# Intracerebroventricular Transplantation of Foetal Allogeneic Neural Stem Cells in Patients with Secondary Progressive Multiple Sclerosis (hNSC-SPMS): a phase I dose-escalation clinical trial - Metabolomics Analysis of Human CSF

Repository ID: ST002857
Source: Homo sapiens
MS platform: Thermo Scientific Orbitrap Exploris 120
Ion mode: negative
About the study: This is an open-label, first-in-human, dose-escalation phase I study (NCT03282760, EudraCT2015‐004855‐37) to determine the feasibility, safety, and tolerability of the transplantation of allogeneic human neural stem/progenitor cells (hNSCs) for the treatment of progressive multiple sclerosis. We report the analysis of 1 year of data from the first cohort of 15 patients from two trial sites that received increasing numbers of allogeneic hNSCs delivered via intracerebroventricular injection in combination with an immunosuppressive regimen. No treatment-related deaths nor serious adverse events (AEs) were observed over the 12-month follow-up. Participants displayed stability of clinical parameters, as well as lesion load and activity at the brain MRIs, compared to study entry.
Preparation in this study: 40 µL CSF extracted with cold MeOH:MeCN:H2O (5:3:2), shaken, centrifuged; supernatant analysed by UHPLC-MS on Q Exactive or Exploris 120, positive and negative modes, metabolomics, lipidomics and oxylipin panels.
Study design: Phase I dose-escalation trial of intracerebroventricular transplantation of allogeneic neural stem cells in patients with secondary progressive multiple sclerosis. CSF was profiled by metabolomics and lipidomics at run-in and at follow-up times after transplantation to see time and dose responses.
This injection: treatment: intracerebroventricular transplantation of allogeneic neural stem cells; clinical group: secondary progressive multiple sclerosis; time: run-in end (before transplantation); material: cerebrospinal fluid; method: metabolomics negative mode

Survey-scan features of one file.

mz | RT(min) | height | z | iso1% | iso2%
241.5739 | 1.82 | 1.6e5 | - | - | -
205.0721 | 1.82 | 1.5e5 | - | - | -
227.1289 | 1.82 | 1.4e5 | - | - | -
263.0597 | 1.82 | 1.3e5 | - | - | -
269.1393 | 1.82 | 1.2e5 | - | - | -
283.1551 | 1.82 | 8.8e4 | - | - | -
193.0902 | 1.82 | 6.5e4 | - | - | -
148.0404 | 1.82 | 6.8e5 | - | - | -
253.1445 | 1.82 | 6.5e5 | 1 | 15 | -
229.1445 | 1.82 | 4.7e5 | - | - | -
115.0765 | 1.82 | 4.7e5 | 1 | 7 | -
149.0608 | 1.82 | 4.5e5 | - | - | -
278.9949 | 1.82 | 4.4e5 | - | - | -
173.1183 | 1.82 | 4.0e5 | 1 | 11 | -
101.0244 | 1.82 | 2.7e5 | - | - | -
359.1711 | 1.82 | 1.8e5 | - | - | -
209.0819 | 1.82 | 1.8e5 | - | - | -
289.1658 | 1.82 | 1.2e5 | - | - | -
431.2287 | 1.82 | 6.1e5 | - | - | -
249.0778 | 1.82 | 4.6e5 | - | - | -
497.1675 | 1.82 | 4.2e5 | - | - | -
153.1034 | 1.82 | 2.2e5 | - | - | -
519.1495 | 1.82 | 1.2e5 | - | - | -
235.1008 | 1.82 | 1.0e5 | - | - | -
228.1605 | 1.83 | 1.4e6 | - | - | -
255.0878 | 1.83 | 5.8e5 | 2 | 23 | -
162.0456 | 1.83 | 4.0e5 | - | - | -
180.0561 | 1.83 | 3.5e5 | - | - | -
163.0252 | 1.83 | 2.5e5 | - | - | -
241.1445 | 1.83 | 1.8e5 | - | - | -
207.1027 | 1.83 | 1.5e5 | - | - | -
215.0331 | 1.83 | 1.1e5 | - | - | -
303.1450 | 1.83 | 1.1e5 | - | - | -
207.0514 | 1.83 | 9.3e4 | - | - | -
197.1183 | 1.83 | 8.3e4 | - | - | -
315.1814 | 1.83 | 1.4e6 | 1 | 15 | -
126.9646 | 1.83 | 4.9e5 | - | - | -
145.0407 | 1.83 | 1.7e5 | - | - | -
185.0819 | 1.83 | 1.4e5 | - | - | -
219.0878 | 1.83 | 1.4e5 | - | - | -
